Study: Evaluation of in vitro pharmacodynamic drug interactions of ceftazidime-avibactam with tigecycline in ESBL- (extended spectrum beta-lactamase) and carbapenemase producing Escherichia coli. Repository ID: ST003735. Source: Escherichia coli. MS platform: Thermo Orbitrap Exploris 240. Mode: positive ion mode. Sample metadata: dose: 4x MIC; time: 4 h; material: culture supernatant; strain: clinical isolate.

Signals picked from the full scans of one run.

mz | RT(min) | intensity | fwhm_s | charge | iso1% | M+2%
427.2545 | 5.93 | 5.7e5 | 8 | - | - | -
495.2810 | 5.94 | 2.3e6 | 6 | 1 | 25 | -
566.3176 | 5.94 | 1.6e6 | 6 | 1 | 23 | -
302.1496 | 5.94 | 1.5e6 | 6 | 1 | 27 | -
136.0756 | 5.94 | 1.1e6 | 4 | - | - | -
273.1555 | 5.94 | 8.1e5 | 11 | - | - | -
617.3858 | 5.94 | 7.8e5 | 8 | 1 | 39 | -
559.3442 | 5.94 | 7.2e5 | 5 | - | - | -
488.3073 | 5.96 | 3.2e6 | 6 | 1 | 23 | -
274.1759 | 5.96 | 2.5e6 | 7 | 1 | 15 | -
497.2600 | 5.96 | 8.8e5 | 7 | - | - | -
144.1017 | 5.96 | 8.5e5 | 10 | - | - | -
76.0755 | 5.98 | 2.0e6 | 9 | - | - | -
630.3156 | 5.98 | 1.2e6 | 7 | 1 | 35 | -
114.0912 | 5.98 | 1.0e6 | 10 | - | - | -
157.0969 | 5.98 | 9.8e5 | 17 | - | - | -
61.0104 | 5.98 | 7.6e5 | 7 | - | - | -
281.1427 | 5.98 | 5.9e5 | 7 | - | - | -
131.1177 | 5.99 | 6.6e6 | 9 | 1 | 7 | -
72.0806 | 5.99 | 2.4e6 | 15 | - | - | -
397.2442 | 5.99 | 2.3e6 | 15 | 1 | 22 | -
247.1042 | 5.99 | 1.6e6 | 8 | - | - | -
344.1449 | 5.99 | 9.3e5 | 7 | - | - | -
681.3839 | 5.99 | 7.7e5 | 7 | - | - | -
213.1597 | 5.99 | 7.4e5 | 9 | - | - | -
471.2807 | 6.01 | 5.2e6 | 22 | 1 | 25 | -
357.2128 | 6.01 | 4.7e6 | 8 | 1 | 21 | -
578.3210 | 6.01 | 2.6e6 | 7 | 1 | 32 | -
543.3128 | 6.02 | 1.6e6 | 9 | 1 | 31 | -
248.1105 | 6.02 | 1.3e6 | 5 | - | - | -
643.3471 | 6.02 | 1.1e6 | 6 | - | - | -
355.1608 | 6.02 | 9.1e5 | 7 | - | - | -
603.3161 | 6.02 | 7.0e5 | 7 | 1 | 38 | -
61.7781 | 6.02 | 6.7e5 | 7 | - | - | -
201.1232 | 6.04 | 6.4e6 | 8 | 1 | 10 | -
173.1282 | 6.04 | 5.6e6 | 7 | 1 | 10 | -
699.3401 | 6.04 | 5.3e6 | 6 | 1 | 32 | 8
372.1559 | 6.04 | 4.6e6 | 10 | 1 | 19 | 9
471.2920 | 6.04 | 2.1e6 | 6 | 1 | 24 | -
358.1605 | 6.04 | 1.6e6 | 7 | 1 | 19 | -
